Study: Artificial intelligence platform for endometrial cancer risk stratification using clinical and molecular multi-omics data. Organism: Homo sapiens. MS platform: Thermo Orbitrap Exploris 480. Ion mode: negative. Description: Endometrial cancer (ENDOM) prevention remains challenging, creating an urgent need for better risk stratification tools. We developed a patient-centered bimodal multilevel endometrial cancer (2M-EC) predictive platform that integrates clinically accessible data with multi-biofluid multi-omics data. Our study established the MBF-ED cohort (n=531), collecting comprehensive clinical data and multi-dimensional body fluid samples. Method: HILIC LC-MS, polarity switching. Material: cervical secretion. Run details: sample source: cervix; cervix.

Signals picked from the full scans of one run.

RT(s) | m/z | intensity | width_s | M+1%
173 | 79.957 | 1.5e6 | 15 | -
173 | 311.169 | 1.5e6 | 36 | -
173 | 250.949 | 1.4e6 | 9 | -
173 | 315.042 | 1.3e6 | 34 | 14
173 | 78.919 | 1.1e6 | 40 | -
173 | 150.887 | 9.6e5 | 9 | -
173 | 288.922 | 9.1e5 | 9 | -
173 | 286.925 | 7.9e5 | 9 | -
173 | 115.921 | 7.3e5 | 45 | -
173 | 71.014 | 7.0e5 | 8 | -
173 | 208.029 | 6.0e5 | 13 | -
173 | 213.088 | 5.5e5 | 19 | -
173 | 739.540 | 5.1e5 | 10 | -
173 | 390.081 | 4.3e5 | 20 | -
173 | 199.073 | 3.8e5 | 18 | -
173 | 356.256 | 3.4e5 | 8 | -
173 | 298.024 | 2.9e5 | 16 | -
173 | 386.050 | 2.7e5 | 17 | -
173 | 155.021 | 2.6e5 | 29 | -
173 | 302.899 | 2.5e5 | 6 | -
173 | 546.393 | 2.3e5 | 14 | -
173 | 224.104 | 2.2e5 | 5 | -
173 | 126.929 | 1.8e5 | 5 | -
173 | 138.031 | 1.8e5 | 3 | -
173 | 157.863 | 1.7e5 | 3 | -
174 | 643.347 | 1.2e6 | 7 | 35
174 | 152.884 | 9.9e5 | 9 | -
174 | 171.008 | 9.1e5 | 8 | -
174 | 84.009 | 5.0e5 | 21 | -
174 | 297.153 | 4.6e5 | 37 | -
174 | 282.778 | 4.4e5 | 15 | -
174 | 173.005 | 4.0e5 | 8 | -
174 | 493.257 | 3.7e5 | 25 | -
174 | 290.919 | 3.1e5 | 8 | -
174 | 689.552 | 3.0e5 | 12 | -
174 | 249.055 | 2.6e5 | 11 | -
174 | 686.533 | 2.4e5 | 6 | -
174 | 119.035 | 2.0e5 | 35 | -
174 | 747.517 | 1.9e5 | 3 | -
175 | 136.029 | 1.2e6 | 9 | -
175 | 241.986 | 8.7e5 | 7 | -
175 | 100.934 | 8.6e5 | 50 | -
175 | 252.946 | 8.5e5 | 10 | -
175 | 357.998 | 7.3e5 | 16 | -
175 | 234.044 | 5.9e5 | 8 | -
175 | 268.920 | 4.4e5 | 9 | -
175 | 443.171 | 3.8e5 | 16 | -
175 | 178.067 | 3.4e5 | 9 | -
175 | 279.031 | 2.7e5 | 7 | -
175 | 257.959 | 2.4e5 | 7 | -
175 | 304.896 | 2.3e5 | 6 | -
175 | 892.594 | 2.2e5 | 7 | -
175 | 247.073 | 2.2e5 | 9 | -
175 | 761.536 | 1.9e5 | 4 | -
175 | 646.348 | 1.6e5 | 3 | -
175 | 117.929 | 1.1e6 | 41 | -
175 | 214.145 | 9.7e5 | 11 | -
175 | 196.011 | 7.7e5 | 39 | -
175 | 245.013 | 6.3e5 | 9 | -
175 | 489.303 | 6.1e5 | 10 | -
175 | 607.370 | 5.3e5 | 8 | 38
175 | 266.923 | 4.8e5 | 9 | -
175 | 388.065 | 4.4e5 | 48 | -
175 | 154.881 | 3.0e5 | 9 | -
175 | 180.016 | 2.6e5 | 25 | -
175 | 385.173 | 2.4e5 | 9 | -
175 | 137.011 | 1.7e5 | 6 | -
176 | 194.049 | 1.2e6 | 7 | -
176 | 112.986 | 6.5e5 | 60 | -
176 | 185.075 | 2.8e5 | 18 | -
176 | 340.203 | 2.5e5 | 22 | -
176 | 371.157 | 1.8e5 | 6 | -
177 | 131.072 | 6.2e5 | 13 | -
177 | 121.944 | 4.5e5 | 27 | -
177 | 645.345 | 4.4e5 | 6 | -
177 | 344.998 | 3.8e5 | 37 | -
177 | 846.622 | 3.4e5 | 13 | -
177 | 294.180 | 2.6e5 | 31 | -
177 | 351.010 | 2.3e5 | 5 | -
177 | 561.380 | 1.8e5 | 3 | -
177 | 894.609 | 1.8e5 | 7 | -
177 | 369.228 | 1.6e5 | 10 | -
177 | 171.066 | 3.8e5 | 10 | -
177 | 210.842 | 3.7e5 | 15 | -
177 | 352.990 | 3.6e5 | 8 | -
177 | 234.957 | 3.3e5 | 7 | -
177 | 326.187 | 3.3e5 | 23 | -
177 | 220.147 | 3.2e5 | 44 | -
177 | 257.151 | 3.1e5 | 15 | -
177 | 337.016 | 3.1e5 | 9 | -
177 | 156.067 | 3.0e5 | 21 | -
177 | 359.995 | 2.7e5 | 15 | -
177 | 544.377 | 2.2e5 | 9 | -
177 | 300.062 | 2.1e5 | 13 | -
177 | 157.124 | 2.1e5 | 59 | -
177 | 177.059 | 1.9e5 | 4 | -
177 | 130.087 | 1.3e5 | 4 | -
178 | 217.034 | 1.4e6 | 11 | -
178 | 194.987 | 1.3e6 | 11 | -
178 | 272.931 | 9.8e5 | 11 | -
